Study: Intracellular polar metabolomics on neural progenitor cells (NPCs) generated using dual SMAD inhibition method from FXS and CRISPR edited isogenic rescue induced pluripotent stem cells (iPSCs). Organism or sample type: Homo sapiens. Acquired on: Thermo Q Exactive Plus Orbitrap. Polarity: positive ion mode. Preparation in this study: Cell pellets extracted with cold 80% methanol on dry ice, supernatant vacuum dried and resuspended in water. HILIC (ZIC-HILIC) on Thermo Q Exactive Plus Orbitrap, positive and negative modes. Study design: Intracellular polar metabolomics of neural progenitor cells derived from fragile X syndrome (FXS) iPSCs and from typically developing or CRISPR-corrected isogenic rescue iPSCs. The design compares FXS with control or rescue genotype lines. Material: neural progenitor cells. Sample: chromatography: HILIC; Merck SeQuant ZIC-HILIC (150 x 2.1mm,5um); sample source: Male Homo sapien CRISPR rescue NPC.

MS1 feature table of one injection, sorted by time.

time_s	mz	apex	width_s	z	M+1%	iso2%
680	268.119	4.5e4	25	-	-	-
680	207.017	3.7e4	45	-	-	-
680	285.200	3.7e4	45	-	-	-
680	123.060	3.4e4	13	-	-	-
680	203.102	3.1e4	16	-	-	-
682	164.070	4.9e4	46	-	-	-
682	365.206	4.7e4	14	-	-	-
682	440.824	4.6e4	68	-	-	-
682	118.092	4.4e4	81	-	-	-
683	203.175	3.9e5	85	-	-	-
683	144.138	1.7e5	30	-	-	-
683	140.070	1.0e5	144	-	-	-
683	122.086	4.3e4	23	-	-	-
684	210.133	4.2e4	64	-	-	-
684	173.201	4.0e4	19	-	-	-
684	156.065	3.7e4	23	-	-	-
684	259.956	3.3e4	20	-	-	-
684	215.157	3.3e4	14	-	-	-
686	178.086	3.9e4	26	-	-	-
686	195.088	3.4e4	12	-	-	-
686	177.957	3.4e4	22	-	-	-
687	429.278	5.5e4	61	-	-	-
687	206.067	3.7e4	52	-	-	-
687	232.082	3.5e4	7	-	-	-
689	300.891	7.8e4	114	-	-	-
689	356.886	5.3e4	117	-	-	-
689	200.092	5.1e4	134	-	-	-
689	146.165	3.5e4	12	-	-	-
689	195.076	3.1e4	14	-	-	-
690	212.104	5.5e4	29	-	-	-
690	128.143	5.1e4	20	-	-	-
690	122.086	4.7e4	29	-	-	-
690	88.079	4.0e4	14	-	-	-
690	178.097	3.3e4	12	-	-	-
692	424.101	1.1e5	13	-	-	-
692	219.105	3.0e4	16	-	-	-
693	709.933	5.8e4	19	-	-	-
693	237.196	3.5e4	42	-	-	-
695	369.249	2.4e5	19	-	-	-
695	74.099	1.5e5	10	-	-	-
695	159.092	6.4e4	87	-	-	-
695	228.134	3.7e4	13	-	-	-
695	279.101	3.3e4	26	-	-	-
695	213.142	3.0e4	10	-	-	-
696	185.128	1.3e5	27	-	-	-
696	218.129	7.0e4	52	-	-	-
696	129.055	5.5e4	107	-	-	-
696	150.055	4.1e4	43	-	-	-
696	206.081	3.8e4	20	-	-	-
696	196.144	3.7e4	14	-	-	-
697	174.112	3.5e4	26	-	-	-
697	223.107	3.5e4	36	-	-	-
699	127.087	4.2e5	10	-	-	-
699	370.252	6.2e4	16	-	-	-
699	75.058	4.1e4	71	-	-	-
699	152.107	2.9e4	16	-	-	-
700	268.118	4.6e4	13	-	-	-
700	178.086	3.8e4	17	-	-	-
700	175.108	3.6e4	30	-	-	-
700	124.112	3.5e4	27	-	-	-
700	215.157	3.4e4	13	-	-	-
702	123.051	4.3e4	16	-	-	-
702	145.049	3.5e4	17	-	-	-
702	324.217	3.5e4	10	-	-	-
702	123.052	3.4e4	12	-	-	-
702	236.139	3.1e4	9	-	-	-
702	133.134	2.8e4	12	-	-	-
703	140.070	8.4e4	29	-	-	-
703	161.071	4.4e4	111	-	-	-
703	193.122	3.8e4	19	-	-	-
703	105.066	3.5e4	19	-	-	-
703	176.082	2.8e4	12	-	-	-
705	127.087	4.1e5	6	-	-	-
705	136.067	4.6e4	10	-	-	-
706	173.201	4.7e4	29	-	-	-
706	166.064	4.3e4	57	-	-	-
706	207.113	3.1e4	13	-	-	-
706	160.116	3.1e4	25	-	-	-
708	91.054	1.0e5	12	-	-	-
708	75.056	5.5e4	153	-	-	-
708	178.035	4.1e4	35	-	-	-
708	147.068	3.8e4	45	-	-	-
708	115.050	3.4e4	23	-	-	-
709	357.249	5.9e4	23	-	-	-
709	358.233	3.7e4	17	-	-	-
709	196.107	3.5e4	12	-	-	-
709	216.087	3.2e4	25	-	-	-
709	223.154	3.1e4	23	-	-	-
709	205.086	3.0e4	10	-	-	-
710	405.009	4.3e5	13	1	10	-
710	598.067	1.8e5	13	-	-	-
710	422.035	9.5e4	13	-	-	-
710	603.023	8.1e4	12	-	-	-
710	97.029	7.9e4	22	-	-	-
710	268.119	4.4e4	12	-	-	-
710	296.045	4.2e4	29	-	-	-
712	581.041	7.0e4	10	-	-	-
712	333.168	4.0e4	39	-	-	-
712	183.077	3.9e4	35	-	-	-
712	400.244	3.8e4	19	-	-	-
712	280.186	3.7e4	25	-	-	-
712	227.102	3.7e4	20	-	-	-
712	147.084	2.9e4	10	-	-	-
713	269.211	3.7e4	12	-	-	-
713	502.002	3.4e4	26	-	-	-
713	278.909	3.3e4	7	-	-	-
713	157.061	3.3e4	9	-	-	-
713	109.101	3.2e4	30	-	-	-
715	234.185	3.9e4	38	-	-	-
715	145.170	2.7e4	12	-	-	-
716	259.956	3.9e4	30	-	-	-
716	160.062	3.8e4	19	-	-	-
718	91.054	8.6e4	7	-	-	-
718	253.147	3.6e4	36	-	-	-
719	243.157	1.0e5	16	-	-	-
719	523.997	7.0e4	23	-	-	-
719	163.123	4.0e4	9	-	-	-
719	147.055	3.4e4	39	-	-	-
721	418.842	3.8e4	32	-	-	-
722	117.139	3.8e4	33	-	-	-
722	237.196	3.5e4	14	-	-	-
722	146.165	3.0e4	25	-	-	-
723	118.082	9.9e4	113	-	-	-
723	212.084	5.9e4	39	-	-	-
723	217.950	4.6e4	57	-	-	-
723	222.123	4.0e4	19	-	-	-
723	311.944	4.0e4	35	-	-	-
723	123.051	3.8e4	10	-	-	-
723	165.121	3.1e4	12	-	-	-
725	177.095	4.0e4	61	-	-	-
725	133.101	3.5e4	23	-	-	-
725	164.082	3.1e4	14	-	-	-
725	230.102	2.8e4	13	-	-	-
726	142.134	4.4e4	12	-	-	-
726	136.067	4.4e4	33	-	-	-
726	156.065	4.1e4	39	-	-	-
726	123.060	4.1e4	16	-	-	-
726	394.884	3.7e4	55	-	-	-
726	177.066	3.5e4	19	-	-	-
726	285.200	3.4e4	7	-	-	-
726	149.082	2.9e4	10	-	-	-
728	325.160	5.6e4	14	-	-	-
728	278.247	4.6e4	162	-	-	-
728	122.060	4.5e4	58	-	-	-
728	180.044	4.1e4	61	-	-	-
728	278.909	3.5e4	12	-	-	-
728	440.824	3.2e4	23	-	-	-
729	215.157	3.8e4	23	-	-	-
729	324.216	3.5e4	10	-	-	-
729	338.876	3.4e4	16	-	-	-
731	487.213	5.5e4	17	-	-	-
731	122.086	4.1e4	9	-	-	-
732	172.112	3.9e4	12	-	-	-
732	133.134	3.6e4	20	-	-	-
732	253.147	3.3e4	9	-	-	-
734	150.102	5.1e4	58	-	-	-
734	215.094	3.7e4	22	-	-	-
734	106.100	3.3e4	17	-	-	-
734	267.173	2.6e4	12	-	-	-
735	300.983	4.1e4	25	-	-	-
735	380.857	3.7e4	9	-	-	-
735	175.107	3.2e4	17	-	-	-
737	127.087	4.2e5	45	1	10	-
737	178.097	4.3e4	17	-	-	-
737	164.070	4.2e4	56	-	-	-
737	209.128	3.4e4	12	-	-	-
737	163.075	3.2e4	14	-	-	-
737	483.991	3.1e4	9	-	-	-
738	274.994	3.7e4	9	-	-	-
739	122.086	4.6e4	9	-	-	-
739	152.107	3.6e4	12	-	-	-
739	268.186	3.3e4	14	-	-	-
739	176.070	2.8e4	7	-	-	-
741	133.079	4.6e4	9	-	-	-
741	147.068	4.1e4	16	-	-	-
741	207.017	4.0e4	59	-	-	-
741	394.883	3.9e4	12	-	-	-
741	146.165	3.6e4	9	-	-	-
741	132.089	3.5e4	58	-	-	-
742	206.067	4.1e4	58	-	-	-
742	123.060	4.1e4	9	-	-	-
742	164.128	3.9e4	28	-	-	-
742	142.134	3.4e4	13	-	-	-
742	195.088	3.0e4	17	-	-	-
744	210.133	3.3e4	12	-	-	-
747	91.054	1.1e5	10	-	-	-
747	358.233	3.7e4	32	-	-	-
747	115.050	3.6e4	58	-	-	-
748	425.139	5.8e4	10	-	-	-
748	322.094	5.1e4	12	-	-	-
748	117.066	4.4e4	29	-	-	-
748	178.035	4.3e4	14	-	-	-
748	150.091	4.1e4	88	-	-	-
748	100.040	4.1e4	78	-	-	-
748	145.049	4.0e4	41	-	-	-
750	212.055	2.5e5	13	-	-	-
750	240.050	1.3e5	13	-	-	-
750	191.102	1.1e5	17	-	-	-
750	178.072	5.1e4	226	-	-	-
750	279.101	4.3e4	39	-	-	-
